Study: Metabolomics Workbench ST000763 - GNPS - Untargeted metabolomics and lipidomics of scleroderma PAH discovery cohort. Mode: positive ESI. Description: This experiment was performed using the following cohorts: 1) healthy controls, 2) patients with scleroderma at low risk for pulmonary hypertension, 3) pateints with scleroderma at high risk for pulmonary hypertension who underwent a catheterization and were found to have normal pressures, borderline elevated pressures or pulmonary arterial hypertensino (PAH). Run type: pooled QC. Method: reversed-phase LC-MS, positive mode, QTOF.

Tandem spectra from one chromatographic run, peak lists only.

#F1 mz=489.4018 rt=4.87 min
Product m/z	I(rel)
328.2566	100.0
327.2555	37.9
317.1091	25.8
99.0931	17.7
341.0185	13.4
472.3297	7.9
431.3846	7.5
59.0614	6.7
429.3805	6.2
487.7492	6.0
406.2274	5.5
58.0683	4.1
472.3574	3.9
177.1174	3.6
165.0917	3.5
360.2060	3.4
348.2000	3.4
328.2817	3.3

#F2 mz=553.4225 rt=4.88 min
Product m/z	I(rel)
553.4192	100.0
59.0630	28.5
88.1112	4.0
466.2271	3.8
101.1112	3.7
491.2403	2.9
163.1221	2.8
476.1933	1.9
245.2285	1.4
100.1180	1.3
210.1445	1.3
518.4662	1.0
500.4645	1.0
495.3531	1.0

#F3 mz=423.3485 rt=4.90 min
Product m/z	I(rel)
423.3475	100.0
405.3408	27.3
324.3246	25.4
165.0907	23.1
391.3177	16.5
151.0746	15.9
373.3087	15.5
177.0902	14.1
307.2272	13.7
265.1838	12.2
191.1032	10.2
279.1953	9.8
261.1812	9.7
179.1074	8.8
205.1225	8.5
321.2469	7.8
251.1593	7.6
223.1341	6.9

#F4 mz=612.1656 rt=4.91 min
Product m/z	I(rel)
355.0690	100.0
612.1621	92.2
281.0503	89.0
371.1003	38.4
297.0813	35.1
595.1378	21.1
223.0628	21.0
207.0325	11.9
267.0000	11.2
299.0612	11.1
373.0792	5.6
433.3936	5.1
432.3900	3.6
357.0536	2.9
487.0571	2.5
310.3040	2.1
431.3805	1.4
73.0502	1.3

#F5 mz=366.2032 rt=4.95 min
Product m/z	I(rel)
279.0920	100.0
88.1135	34.5
366.2003	32.5
201.0495	11.6
223.1075	9.5
267.1860	6.3
100.1133	5.6
283.1337	5.2
324.1855	3.7
278.2151	3.4
139.0138	2.4
225.1278	2.3
196.1037	2.2
349.2822	1.9
60.0485	1.6

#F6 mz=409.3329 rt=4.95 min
Product m/z	I(rel)
149.0228	100.0
392.2848	84.9
150.0266	55.6
409.3315	46.6
167.0337	14.9
280.1608	10.8
168.0358	8.0
165.0911	6.5
279.1607	5.7
71.0868	4.7
151.0733	4.5
279.1974	4.4
262.1505	4.4
57.0711	4.1
265.1797	3.9
113.1330	3.9
293.2069	3.9
322.1904	3.8

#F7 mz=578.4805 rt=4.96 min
Product m/z	I(rel)
578.4857	100.0
561.4860	75.3
543.4761	38.1
100.1122	14.4
525.4663	11.4
511.1993	2.8
429.3806	2.7
561.3881	2.6
419.3361	2.6
543.4414	2.4
417.3638	2.1
507.4460	2.1
433.3981	2.0
431.3740	2.0
279.2336	1.9
463.3715	1.7
445.3694	1.7
417.3148	1.6

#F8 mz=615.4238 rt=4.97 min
Product m/z	I(rel)
615.4277	100.0
556.1675	2.6
282.0141	2.4
310.0414	2.2
597.4220	2.1
564.3488	2.1
556.3640	1.7
553.3271	1.7
295.0346	1.5
501.2875	1.5
100.1117	1.3
598.4083	1.2
580.4065	1.0
556.2192	1.0
128.9487	1.0
457.3362	0.9
430.2379	0.9
180.9755	0.9

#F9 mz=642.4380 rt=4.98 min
Product m/z	I(rel)
625.4090	100.0
642.4393	33.9
505.3488	26.0
385.2874	16.4
589.4847	12.5
105.0703	11.6
507.3973	11.6
467.3753	9.7
100.1145	7.0
601.4243	4.7
584.4445	4.7
579.4565	4.6
543.3971	4.5
541.3854	4.5
624.3897	3.2
601.4468	3.1
239.2342	3.0
327.2363	2.3

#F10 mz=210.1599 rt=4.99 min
Product m/z	I(rel)
210.1617	100.0
126.0671	67.2
168.1114	27.1
151.1286	19.0
193.1413	17.5
150.0603	9.5
193.1298	8.1
151.0813	7.1
59.0606	5.9
168.1515	5.0
168.0819	5.0
117.0928	4.2
126.0939	2.2

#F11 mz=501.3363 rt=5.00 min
Product m/z	I(rel)
501.3366	100.0
111.0901	5.6
466.2805	3.9
441.3351	2.5
100.1060	2.4
165.0862	0.8
165.0971	0.8

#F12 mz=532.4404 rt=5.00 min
Product m/z	I(rel)
532.4377	100.0
100.1132	38.7
433.3687	5.4
433.3506	5.0
514.4202	4.2
515.3534	3.8
515.3073	3.4
165.0868	2.9
83.0855	2.5
515.3696	2.5
515.4307	2.5
473.2828	2.4
403.2297	2.2
329.2075	2.0
55.0606	1.6
515.4172	0.8
277.2075	0.6

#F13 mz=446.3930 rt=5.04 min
Product m/z	I(rel)
165.0909	100.0
429.3735	52.4
428.3874	28.8
308.3049	8.0
290.2930	7.6
418.3720	7.0
139.0743	6.8
307.3002	5.4
205.1213	3.5
163.1455	3.5
289.2873	3.2
137.0954	3.2
193.0825	2.6
69.0716	2.5
410.3495	2.5
177.0927	2.4
172.1196	2.1
135.1156	2.0

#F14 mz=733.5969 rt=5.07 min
Product m/z	I(rel)
675.5430	100.0
184.0733	27.4
733.5958	17.1
657.5308	1.3

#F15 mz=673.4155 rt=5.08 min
Product m/z	I(rel)
615.1648	100.0
574.4045	96.6
613.4525	74.9
184.0741	46.9
104.1076	20.6
100.1165	10.1

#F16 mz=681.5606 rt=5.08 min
Product m/z	I(rel)
622.4803	100.0
498.4865	47.2
468.4718	7.8
474.4720	7.6
492.4748	4.5

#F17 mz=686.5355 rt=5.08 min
Product m/z	I(rel)
675.5413	100.0
686.5308	43.1
184.0733	42.0
638.4515	41.5
514.4606	23.2
492.4797	9.6
676.5469	7.0
474.4600	3.1
656.9865	2.7
639.4312	2.2
413.2447	2.2
86.0965	1.6
330.0314	1.6
497.3839	1.6
657.5473	1.4
638.5018	1.3
474.4726	1.2
474.4949	1.2

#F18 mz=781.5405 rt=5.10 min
Product m/z	I(rel)
781.5470	100.0
616.4102	19.0
719.4995	15.6
699.5250	15.6
697.5267	11.0
722.4953	6.9
184.0729	5.5
514.4763	3.6
698.5188	3.5
721.4785	2.5
640.4360	2.3
516.4678	2.3
638.4466	2.2
228.0338	2.2
750.5193	2.1
638.3746	2.1
598.5084	1.9
723.5454	1.9

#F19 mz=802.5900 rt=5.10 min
Product m/z	I(rel)
802.5867	100.0
784.5877	26.7
184.0728	14.1
185.0771	1.6
784.6501	0.9
744.5494	0.6
698.5186	0.6
785.5846	0.5

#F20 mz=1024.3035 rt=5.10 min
Product m/z	I(rel)
1024.2955	100.0
675.5488	80.9
1006.6434	67.3
697.5118	44.5
676.5443	39.4
698.5417	36.8
697.5326	34.8
184.0720	23.8
518.4908	23.3
1006.6855	23.2
638.4269	22.2
844.6213	19.1
1006.6072	13.9
962.3782	13.6
962.4527	13.6
676.5697	7.6
519.4937	6.7
675.5284	5.7

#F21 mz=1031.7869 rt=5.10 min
Product m/z	I(rel)
1031.7783	100.0
694.5200	18.6
697.5103	15.1
698.5447	7.7
837.4772	5.6
104.1062	2.5

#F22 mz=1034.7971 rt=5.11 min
Product m/z	I(rel)
697.5277	100.0
1034.7930	60.7
698.5248	20.9
638.4504	19.1
697.4839	11.0
514.4533	4.5
698.4993	3.8
1004.9801	3.6
972.5257	3.5
974.4765	1.8
713.4628	1.5

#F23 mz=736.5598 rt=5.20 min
Product m/z	I(rel)
678.5036	100.0
736.5552	33.7
184.0730	18.6
618.1825	1.1

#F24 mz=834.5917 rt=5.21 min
Product m/z	I(rel)
834.5921	100.0
816.5862	22.6
776.5687	15.2
184.0723	10.0
492.4734	9.9
649.5353	6.9
492.4896	5.4
689.5243	4.9
776.5312	4.8
510.4809	4.3
649.5046	4.3
236.2392	3.8
703.5728	3.3
702.5535	3.0
804.4543	2.8
723.5519	2.7
627.4407	2.3
781.5681	1.9

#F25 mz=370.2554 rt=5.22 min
Product m/z	I(rel)
370.2573	100.0
361.2514	21.9
162.9464	18.7
262.2517	10.5
222.0228	5.9
353.3442	3.1
118.9195	3.0
100.1131	2.2
239.1407	1.9
184.0744	1.9
166.0624	1.5
86.1011	1.5
88.1138	1.5
252.1491	1.4
294.2101	1.3
104.1100	1.3
136.9282	1.1
355.2581	0.9

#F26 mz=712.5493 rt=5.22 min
Product m/z	I(rel)
701.5597	100.0
712.5405	43.8
184.0739	35.2
664.4684	32.0
540.4744	20.1
702.5600	10.7
500.4875	2.7
665.4695	2.3
541.4763	2.1
695.5198	1.7
683.0010	1.6
518.4940	1.4
683.5259	1.2
700.4837	1.1

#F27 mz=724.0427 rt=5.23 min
Product m/z	I(rel)
665.4693	100.0
664.4668	95.0
540.4742	75.4
541.4780	62.8
724.0383	16.1
146.9804	3.3
500.4745	2.3
501.4923	2.0
722.2416	1.7

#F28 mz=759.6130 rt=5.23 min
Product m/z	I(rel)
701.5584	100.0
184.0732	25.8
759.6096	19.3
683.5491	1.1

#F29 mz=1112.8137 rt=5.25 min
Product m/z	I(rel)
1112.8069	100.0
723.5392	97.5
1081.7950	35.4
724.5474	31.8
701.5538	16.8
1082.3013	13.4
664.4702	12.9
725.5463	10.3
702.5606	7.3
1052.2693	7.1
665.4665	4.9
1082.2657	4.3
802.4917	3.3
1052.7677	3.1
1082.7649	2.8
1053.2764	2.7
540.4680	2.5
184.0726	2.3

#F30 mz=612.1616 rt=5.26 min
Product m/z	I(rel)
281.0522	100.0
355.0715	95.9
612.1672	73.0
297.0839	60.8
223.0640	29.5
595.1373	27.6
207.0324	16.1
299.0637	9.1
373.0819	8.2
267.0006	7.1
371.1042	7.0
265.0200	2.6

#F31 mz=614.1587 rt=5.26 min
Product m/z	I(rel)
614.1644	100.0
357.0693	50.1
281.0510	41.5
283.0492	40.2
299.0814	29.9
597.1351	27.3
355.0703	25.5
297.0842	23.5
282.0529	18.3
356.0705	16.5
223.0631	15.6
207.0322	8.1
225.0642	8.1
298.0843	7.8
373.0907	5.8
209.0291	5.1
224.0629	4.3
375.0786	4.1

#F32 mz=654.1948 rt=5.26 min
Product m/z	I(rel)
654.1943	100.0
527.4820	30.4
59.0649	17.0
637.5410	16.2
545.4937	13.9
545.4694	4.3
499.4856	4.1
407.3122	3.7
264.2703	3.0

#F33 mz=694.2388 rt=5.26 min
Product m/z	I(rel)
694.2426	100.0
100.1133	26.7
579.5377	13.0
662.4612	1.6
83.0874	1.5
184.0673	0.6
579.4982	0.6
55.0580	0.5

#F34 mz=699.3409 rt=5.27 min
Product m/z	I(rel)
640.4673	100.0
516.4595	28.8
639.1625	16.2
100.1131	13.4
184.0786	12.0
515.4491	9.7
516.4917	8.5
697.5405	8.5
601.5248	7.9
494.4874	7.1
184.0668	6.9
639.1857	5.4
638.4830	5.4

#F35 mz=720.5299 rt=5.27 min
Product m/z	I(rel)
720.5321	100.0
518.4952	7.5
500.4849	5.3
690.9923	5.1
184.0740	4.3
461.7976	2.8
680.4336	2.3
621.3414	2.1
579.5380	1.2
558.5238	1.0
313.1490	1.0
280.2603	0.9
432.2698	0.9
691.0245	0.8
681.4471	0.7
185.0750	0.7
501.4748	0.6
718.2623	0.6

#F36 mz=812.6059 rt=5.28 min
Product m/z	I(rel)
754.5367	100.0
184.0739	10.6
794.5812	1.2
627.5348	1.1

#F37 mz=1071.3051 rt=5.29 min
Product m/z	I(rel)
1071.3103	100.0
723.5411	7.4
582.2609	5.4
721.0341	4.4
1011.4788	3.7
1009.4534	2.2
1011.6238	1.8
720.5269	1.5
1067.9030	1.4
583.2528	1.3
739.5116	1.1
580.3632	1.0
723.5660	0.8
599.5240	0.7

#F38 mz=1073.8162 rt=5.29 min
Product m/z	I(rel)
723.5392	100.0
1073.8090	78.2
724.5435	18.7
664.4650	16.4
665.4905	2.3
540.4590	2.2
725.5441	1.8
1011.4968	1.7
582.2263	1.6
540.4850	1.2
707.5512	1.2

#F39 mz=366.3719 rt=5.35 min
Product m/z	I(rel)
366.3736	100.0
279.0938	37.4
88.1130	14.0
349.3438	13.5
331.3322	6.8
201.0450	4.4
349.2897	2.8
83.0870	2.6
254.2433	2.4
240.2283	2.2
265.1314	2.1
282.1798	2.0
212.2035	2.0
135.1181	1.8
100.1105	1.7
324.1859	1.7
235.2341	1.7
121.1023	1.7

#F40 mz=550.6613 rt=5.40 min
Product m/z	I(rel)
100.1115	100.0
550.6621	97.7
433.3651	65.0
533.4442	64.9
102.1313	52.6
451.3741	46.5
515.4623	42.5
445.3571	39.6
101.1167	38.7
431.3949	32.4
59.0615	28.8
409.2590	25.3
88.1151	24.9
102.1201	15.8
104.0717	13.8
317.1168	11.1
203.1067	8.9
430.3752	6.5

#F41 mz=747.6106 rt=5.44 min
Product m/z	I(rel)
689.5575	100.0
747.6080	37.4
184.0732	30.7
690.5694	1.2
671.5416	1.1
575.4998	1.1

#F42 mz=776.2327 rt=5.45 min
Product m/z	I(rel)
776.2311	100.0
371.1014	95.3
355.0696	79.6
445.1205	55.6
429.0884	53.4
281.0513	43.3
503.1077	40.4
741.1959	39.6
341.0182	34.4
297.0829	16.6
266.9986	16.1
223.0631	15.8
519.1387	14.6
389.1125	8.0
415.0359	7.7
207.0314	5.3
717.4406	3.8
593.4520	3.5

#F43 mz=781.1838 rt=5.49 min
Product m/z	I(rel)
781.1926	100.0
184.0735	18.6
746.1918	3.1
358.0700	2.7
357.0709	2.6
374.0989	2.4
185.0759	2.2
359.0622	1.7
372.1011	1.7
356.0712	1.6
375.0986	1.6
360.0690	1.5
432.0875	1.4
343.0179	1.4
447.1152	1.3
283.0468	1.3
373.1020	1.2
281.0509	1.2

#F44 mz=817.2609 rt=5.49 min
Product m/z	I(rel)
817.2578	100.0
730.5391	37.4
59.0634	10.1
184.0733	3.4
759.5674	1.0
814.6383	0.8

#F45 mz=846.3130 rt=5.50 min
Product m/z	I(rel)
846.3156	100.0
88.0773	37.1
731.5370	33.8
88.1138	32.3
787.4857	20.7
616.1866	14.1
776.5034	12.6
764.5335	12.6
753.5176	12.5
663.4943	10.2
730.5273	6.1
752.5048	3.1
515.2828	2.6
184.0671	1.5
184.0786	1.5

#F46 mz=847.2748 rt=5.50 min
Product m/z	I(rel)
847.2725	100.0
88.1128	23.1
88.0777	17.5
752.5277	11.2
753.5248	9.0
749.5570	8.7
730.5326	8.6
89.1172	7.1
742.2048	6.7
184.0786	6.5
730.4979	5.3
490.3036	4.3
788.5144	4.1
664.4819	3.8
89.0820	2.8
788.4767	2.7
693.4352	2.6
569.4532	2.3

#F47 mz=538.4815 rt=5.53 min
Product m/z	I(rel)
538.4857	100.0
451.3796	41.6
88.1134	35.5
409.3346	17.0
391.3190	5.4
373.3068	4.9
100.1124	4.8
165.0888	3.0
307.2249	3.0
521.5225	2.7
497.2919	2.7
321.2464	2.6
265.1819	2.5
520.4948	2.4
503.4568	2.1
335.2605	1.8
207.0299	1.7
247.1667	1.7

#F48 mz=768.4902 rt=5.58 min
Product m/z	I(rel)
768.4802	100.0
184.0726	86.9
709.4225	66.6
310.3103	20.4
585.4308	5.3
162.9540	5.1
750.5392	3.4
279.0939	3.3

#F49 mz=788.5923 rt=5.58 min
Product m/z	I(rel)
730.5375	100.0
788.5894	34.8
184.0732	14.0

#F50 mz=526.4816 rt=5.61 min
Product m/z	I(rel)
526.4822	100.0
100.1133	32.1
341.1843	2.6
509.4023	2.3
83.0877	2.3
477.4319	1.7
101.1138	1.5
491.3956	1.1
102.1302	1.1
327.1917	0.9
59.0629	0.8
491.4488	0.8
491.4876	0.7
133.0866	0.6
89.0619	0.6
463.4462	0.5
427.3141	0.5

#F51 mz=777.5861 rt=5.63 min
Product m/z	I(rel)
757.5568	100.0
756.5541	99.1
184.0730	73.2
719.5456	58.6
752.5195	20.7
594.4557	12.8
718.4570	11.7
185.0775	7.3
618.1781	6.7
743.4652	4.2
718.5353	3.8
282.0560	3.7
617.1758	3.7
742.5937	3.5
372.1106	3.4
371.1039	3.3
693.4518	3.3
356.0647	3.0

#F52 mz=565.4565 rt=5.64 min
Product m/z	I(rel)
565.4549	100.0
489.3918	59.4
429.3743	23.1
59.0630	21.8
505.4276	5.4
177.0911	2.5
505.3958	1.9
411.3495	1.7
277.2168	1.4
487.4266	1.3
177.1196	1.1
261.1856	0.9
547.4595	0.7

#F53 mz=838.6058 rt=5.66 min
Product m/z	I(rel)
780.5511	100.0
838.6030	26.5
184.0725	10.7
778.5327	1.7
578.5214	1.5

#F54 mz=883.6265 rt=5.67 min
Product m/z	I(rel)
883.6248	100.0
823.5227	40.8
781.5533	9.4
184.0711	8.9
784.5826	6.6
780.5615	5.4
825.5920	4.8
825.5509	3.9
778.5181	3.8
100.1117	3.6
852.5266	2.9
764.4504	2.8
782.5638	1.9
781.5889	1.9
764.4231	0.9
720.4368	0.9

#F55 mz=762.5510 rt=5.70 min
Product m/z	I(rel)
762.5562	100.0
704.5761	76.3
621.4852	27.5
184.0736	23.3
703.5726	4.3
573.4812	3.3
185.0771	3.0
703.5931	2.9
579.4933	2.6
703.4705	2.0
725.5682	0.9

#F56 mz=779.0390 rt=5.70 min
Product m/z	I(rel)
719.4615	100.0
720.4628	93.5
595.4713	77.8
596.4700	55.5
573.4852	23.8
779.0383	20.9
184.0723	19.4
146.9818	13.5
574.4884	13.2
725.5499	13.1
756.5715	10.5
777.0797	8.7
358.0677	8.6
757.5651	7.7
281.0531	6.4
759.5724	6.2
705.5717	5.5
756.5244	5.3

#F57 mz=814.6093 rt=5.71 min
Product m/z	I(rel)
756.5517	100.0
814.5986	29.2
184.0732	12.1
755.4567	2.4
631.4686	2.1

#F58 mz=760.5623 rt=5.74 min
Product m/z	I(rel)
760.5713	100.0
184.0721	11.6
186.0766	2.9
185.0758	2.8
187.0818	0.6
619.5161	0.5

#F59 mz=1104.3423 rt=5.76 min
Product m/z	I(rel)
703.5737	100.0
725.5525	83.3
1104.3271	43.0
184.0722	17.3
780.5492	15.6
802.5298	14.1
726.5517	11.9
666.4780	11.6
704.5745	10.0
667.4865	3.4
803.5369	2.0
743.4830	1.2
806.5798	1.2

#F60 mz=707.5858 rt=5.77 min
Product m/z	I(rel)
707.5851	100.0
184.0735	17.5
186.0778	11.6
185.0765	9.6
187.0816	3.0
689.5798	1.1
188.0826	0.7
